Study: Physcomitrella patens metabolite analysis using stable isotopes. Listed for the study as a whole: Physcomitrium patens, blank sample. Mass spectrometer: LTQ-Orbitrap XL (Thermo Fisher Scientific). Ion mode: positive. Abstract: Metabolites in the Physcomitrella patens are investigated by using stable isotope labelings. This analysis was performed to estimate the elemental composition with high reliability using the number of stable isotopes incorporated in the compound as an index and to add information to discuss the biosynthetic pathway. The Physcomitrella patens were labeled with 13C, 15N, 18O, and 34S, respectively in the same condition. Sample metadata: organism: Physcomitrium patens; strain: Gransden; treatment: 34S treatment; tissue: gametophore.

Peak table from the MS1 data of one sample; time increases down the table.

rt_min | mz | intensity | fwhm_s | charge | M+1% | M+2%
7.06 | 188.609 | 2.2e4 | 10 | - | - | -
7.06 | 188.652 | 2.2e4 | 12 | - | - | -
7.06 | 188.641 | 2.2e4 | 10 | - | - | -
7.06 | 188.606 | 1.7e4 | 7 | - | - | -
7.06 | 188.647 | 1.7e4 | 16 | - | - | -
7.06 | 461.096 | 1.7e4 | 8 | - | - | -
7.09 | 308.081 | 1.4e5 | 10 | - | - | -
7.09 | 264.020 | 1.4e5 | 8 | - | - | -
7.09 | 527.034 | 1.0e5 | 8 | - | - | -
7.09 | 307.083 | 9.5e4 | 10 | - | - | -
7.09 | 526.025 | 9.3e4 | 6 | - | - | -
7.09 | 346.125 | 9.0e4 | 8 | - | - | -
7.09 | 309.079 | 5.5e4 | 10 | 2 | 19 | -
7.09 | 148.060 | 5.4e4 | 10 | - | - | -
7.09 | 207.005 | 5.1e4 | 8 | - | - | -
7.09 | 360.141 | 4.4e4 | 10 | - | - | -
7.09 | 631.094 | 2.7e4 | 16 | - | - | -
7.09 | 295.060 | 2.5e4 | 8 | - | - | -
7.09 | 354.140 | 2.4e4 | 8 | - | - | -
7.09 | 406.146 | 2.4e4 | 12 | - | - | -
7.09 | 520.189 | 1.8e4 | 8 | - | - | -
7.09 | 534.205 | 1.8e4 | 8 | - | - | -
7.12 | 325.022 | 1.4e5 | 10 | - | - | -
7.12 | 324.014 | 5.6e4 | 8 | - | - | -
7.12 | 351.078 | 5.0e4 | 10 | - | - | -
7.12 | 458.036 | 3.9e4 | 8 | - | - | -
7.12 | 140.011 | 3.1e4 | 14 | - | - | -
7.12 | 446.151 | 2.9e4 | 28 | - | - | -
7.12 | 429.082 | 1.8e4 | 8 | - | - | -
7.12 | 233.113 | 1.7e4 | 10 | - | - | -
7.16 | 233.946 | 1.3e5 | 17 | 1 | 5 | -
7.16 | 531.065 | 5.8e4 | 20 | - | - | -
7.16 | 274.972 | 4.7e4 | 17 | - | - | -
7.16 | 275.980 | 4.6e4 | 20 | - | - | -
7.16 | 152.055 | 4.1e4 | 11 | - | - | -
7.16 | 286.925 | 3.9e4 | 17 | - | - | -
7.16 | 277.936 | 3.9e4 | 17 | - | - | -
7.16 | 277.972 | 3.5e4 | 11 | - | - | -
7.16 | 154.002 | 3.4e4 | 13 | - | - | -
7.16 | 419.939 | 3.2e4 | 9 | 1 | 23 | -
7.16 | 327.952 | 3.1e4 | 15 | - | - | -
7.16 | 530.057 | 3.0e4 | 11 | - | - | -
7.16 | 320.974 | 2.8e4 | 13 | - | - | -
7.16 | 388.181 | 2.3e4 | 23 | - | - | -
7.16 | 177.062 | 2.3e4 | 37 | - | - | -
7.16 | 441.019 | 1.8e4 | 9 | - | - | -
7.19 | 314.145 | 5.7e4 | 42 | - | - | -
7.19 | 234.954 | 3.5e4 | 25 | - | - | -
7.19 | 184.977 | 2.4e4 | 22 | - | - | -
7.19 | 342.140 | 1.7e4 | 13 | - | - | -
7.23 | 460.203 | 8.7e4 | 11 | 1 | 19 | -
7.23 | 204.992 | 5.1e4 | 42 | - | - | -
7.23 | 237.019 | 4.0e4 | 25 | - | - | -
7.23 | 216.967 | 2.2e4 | 42 | - | - | -
7.23 | 313.143 | 2.2e4 | 9 | - | - | -
7.23 | 414.197 | 1.9e4 | 11 | - | - | -
7.23 | 342.176 | 1.8e4 | 25 | - | - | -
7.23 | 211.019 | 1.8e4 | 25 | - | - | -
7.27 | 172.977 | 1.4e5 | 39 | 1 | 5 | -
7.27 | 391.284 | 1.3e5 | 1190 | 1 | 27 | -
7.27 | 136.004 | 2.3e4 | 40 | - | - | -
7.27 | 223.980 | 2.3e4 | 50 | - | - | -
7.27 | 214.004 | 2.2e4 | 17 | - | - | -
7.27 | 190.029 | 1.8e4 | 20 | - | - | -
7.31 | 203.139 | 3.1e4 | 17 | - | - | -
7.31 | 227.979 | 2.2e4 | 50 | - | - | -
7.38 | 163.133 | 4.6e4 | 348 | - | - | -
7.38 | 132.958 | 2.3e4 | 45 | - | - | -
7.38 | 173.985 | 2.0e4 | 38 | - | - | -
7.42 | 308.091 | 4.9e4 | 26 | 1 | 11 | 89
7.42 | 273.077 | 3.1e4 | 26 | - | - | -
7.46 | 279.159 | 2.3e4 | 535 | 1 | 23 | -
7.46 | 195.026 | 2.0e4 | 34 | - | - | -
7.50 | 171.149 | 1.2e5 | 193 | 1 | 12 | -
7.59 | 241.050 | 6.2e4 | 36 | 1 | 6 | 6
7.59 | 251.016 | 3.8e4 | 44 | 1 | 8 | -
7.59 | 172.956 | 3.4e4 | 156 | - | - | -
7.59 | 259.061 | 2.4e4 | 34 | - | - | -
7.67 | 279.970 | 4.7e4 | 46 | 1 | 8 | -
7.67 | 256.129 | 3.0e4 | 57 | - | - | -
7.67 | 176.032 | 2.2e4 | 33 | - | - | -
7.84 | 154.119 | 1.8e4 | 35 | - | - | -
8.01 | 239.936 | 1.8e4 | 110 | - | - | -
8.35 | 300.129 | 1.1e5 | 79 | - | - | -
8.47 | 118.086 | 9.5e4 | 28 | 1 | 7 | -
8.69 | 277.103 | 6.7e4 | 28 | 1 | 10 | -
8.69 | 238.074 | 2.7e4 | 36 | - | - | -
8.73 | 356.119 | 3.7e4 | 26 | 1 | 12 | -
8.73 | 240.070 | 2.0e4 | 28 | - | - | -
8.77 | 171.149 | 1.1e5 | 13 | - | - | -
8.77 | 223.064 | 5.8e4 | 71 | - | - | -
9.07 | 405.162 | 8.6e4 | 23 | 1 | 16 | -
9.11 | 149.045 | 7.0e4 | 59 | 1 | 3 | 7
9.11 | 196.091 | 5.9e4 | 1402 | - | - | -
9.20 | 154.119 | 6.6e4 | 67 | 1 | 5 | -
9.20 | 262.172 | 5.3e4 | 86 | - | - | -
9.24 | 171.149 | 1.2e5 | 51 | - | - | -
9.41 | 256.082 | 1.4e5 | 21 | 1 | 10 | -
9.84 | 171.149 | 1.1e5 | 15 | - | - | -
9.84 | 154.119 | 6.0e4 | 23 | - | - | -
9.89 | 158.949 | 2.1e4 | 311 | - | - | -
9.93 | 191.954 | 4.3e4 | 322 | - | - | -
9.93 | 245.045 | 2.2e4 | 265 | - | - | -
9.93 | 179.070 | 2.0e4 | 256 | - | - | -
9.97 | 209.964 | 4.8e4 | 248 | - | - | -
9.97 | 283.263 | 2.1e4 | 488 | - | - | -
10.01 | 139.963 | 1.8e4 | 356 | - | - | -
10.06 | 177.039 | 9.3e4 | 10 | - | - | -
10.06 | 224.014 | 4.8e4 | 12 | - | - | -
10.06 | 118.943 | 3.7e4 | 117 | - | - | -
10.06 | 153.127 | 3.2e4 | 296 | 1 | 12 | -
10.06 | 159.969 | 2.4e4 | 281 | - | - | -
10.06 | 154.159 | 2.2e4 | 315 | - | - | -
10.06 | 133.086 | 1.8e4 | 279 | - | - | -
10.10 | 141.018 | 9.4e4 | 7 | - | - | -
10.10 | 392.004 | 7.8e4 | 7 | - | - | -
10.10 | 439.017 | 6.1e4 | 7 | - | - | -
10.10 | 393.012 | 4.6e4 | 7 | - | - | -
10.10 | 438.009 | 4.1e4 | 7 | - | - | -
10.10 | 456.007 | 4.0e4 | 7 | - | - | -
10.10 | 428.988 | 3.9e4 | 9 | - | - | -
10.10 | 363.050 | 3.0e4 | 7 | - | - | -
10.10 | 145.050 | 1.9e4 | 12 | - | - | -
10.13 | 501.145 | 9.2e4 | 7 | - | - | -
10.13 | 150.058 | 6.0e4 | 9 | - | - | -
10.13 | 386.067 | 5.8e4 | 7 | - | - | -
10.13 | 434.038 | 4.6e4 | 7 | - | - | -
10.13 | 476.161 | 3.6e4 | 7 | - | - | -
10.13 | 270.118 | 3.5e4 | 12 | - | - | -
10.13 | 236.076 | 3.4e4 | 7 | - | - | -
10.13 | 377.048 | 3.0e4 | 9 | - | - | -
10.13 | 361.074 | 2.9e4 | 9 | - | - | -
10.13 | 330.140 | 2.1e4 | 9 | - | - | -
10.17 | 240.070 | 1.3e5 | 7 | 1 | 10 | -
10.47 | 256.129 | 1.7e4 | 13 | - | - | -
10.51 | 107.070 | 6.0e4 | 13 | - | - | -
10.51 | 124.097 | 5.0e4 | 13 | - | - | -
10.51 | 152.128 | 2.8e4 | 18 | - | - | -
10.51 | 346.125 | 2.6e4 | 16 | 1 | 15 | -
10.60 | 171.149 | 1.1e5 | 49 | - | - | -
10.60 | 227.035 | 6.2e4 | 394 | - | - | -
10.73 | 154.119 | 5.8e4 | 134 | 1 | 5 | -
10.73 | 210.061 | 2.3e4 | 57 | - | - | -
10.90 | 314.145 | 1.1e5 | 16 | 1 | 12 | -
10.99 | 172.170 | 1.7e4 | 412 | - | - | -
11.21 | 130.050 | 5.7e4 | 10 | 1 | 7 | -
11.46 | 202.180 | 3.4e4 | 15 | 1 | 8 | -
11.51 | 283.102 | 4.8e4 | 15 | 1 | 12 | -
11.51 | 121.050 | 3.0e4 | 15 | - | - | -
11.55 | 383.027 | 2.0e4 | 15 | - | - | -
11.59 | 292.133 | 2.4e4 | 15 | - | - | -
11.63 | 446.151 | 1.9e4 | 13 | - | - | -
11.68 | 140.034 | 1.7e4 | 23 | - | - | -
11.72 | 274.176 | 2.7e4 | 13 | - | - | -
11.80 | 518.172 | 3.5e4 | 13 | 1 | 20 | -
11.85 | 314.181 | 8.9e4 | 10 | 1 | 14 | -
11.98 | 307.083 | 9.6e4 | 23 | 2 | 19 | -
11.98 | 309.079 | 7.6e4 | 23 | 2 | 21 | -
11.98 | 615.155 | 3.6e4 | 23 | 1 | 19 | 40
11.98 | 358.134 | 2.2e4 | 13 | - | - | -
11.98 | 613.160 | 2.0e4 | 23 | 1 | 23 | -
12.15 | 229.155 | 3.6e4 | 53 | - | - | -
12.15 | 251.124 | 1.7e4 | 36 | - | - | -
12.19 | 171.149 | 1.2e5 | 59 | - | - | -
12.19 | 247.092 | 2.1e4 | 10 | - | - | -
12.23 | 276.101 | 2.1e4 | 18 | - | - | -
12.28 | 170.081 | 7.4e4 | 10 | - | - | -
12.28 | 168.052 | 1.8e4 | 18 | - | - | -
12.32 | 132.102 | 7.8e4 | 8 | - | - | -
12.36 | 314.145 | 1.3e5 | 15 | 1 | 12 | -
12.36 | 182.081 | 8.4e4 | 8 | - | - | -
12.36 | 328.103 | 2.9e4 | 10 | - | - | -
12.41 | 274.176 | 5.6e4 | 17 | 1 | 15 | -
12.41 | 356.137 | 5.6e4 | 10 | - | - | -
12.41 | 358.133 | 3.0e4 | 10 | - | - | -
12.41 | 209.024 | 2.4e4 | 412 | - | - | -
12.44 | 267.107 | 1.3e5 | 10 | - | - | -
12.44 | 105.055 | 1.1e5 | 10 | - | - | -
12.44 | 666.283 | 6.6e4 | 10 | 1 | 27 | -
12.44 | 321.027 | 5.9e4 | 10 | - | - | -
12.44 | 448.182 | 5.8e4 | 10 | - | - | -
12.44 | 181.530 | 5.1e4 | 10 | - | - | -
12.44 | 578.266 | 4.6e4 | 12 | - | - | -
12.44 | 367.032 | 3.3e4 | 10 | - | - | -
12.44 | 357.003 | 2.3e4 | 10 | - | - | -
12.44 | 361.046 | 2.3e4 | 10 | - | - | -
12.44 | 398.202 | 2.3e4 | 7 | - | - | -
12.44 | 289.089 | 1.8e4 | 10 | - | - | -
12.44 | 320.019 | 1.8e4 | 10 | - | - | -
12.52 | 158.003 | 7.1e4 | 238 | - | - | -
12.52 | 402.161 | 6.1e4 | 12 | 1 | 14 | -
12.52 | 247.129 | 3.0e4 | 10 | - | - | -
12.52 | 420.096 | 2.1e4 | 12 | - | - | -
12.56 | 241.155 | 7.4e4 | 36 | 1 | 14 | -
12.56 | 461.188 | 1.8e4 | 12 | - | - | -
12.60 | 306.148 | 3.2e4 | 7 | - | - | -
12.68 | 165.055 | 5.5e4 | 7 | 1 | 16 | -
12.72 | 171.149 | 1.2e5 | 41 | - | - | -
12.72 | 136.076 | 4.0e4 | 9 | - | - | -
12.72 | 430.192 | 2.1e4 | 9 | - | - | -
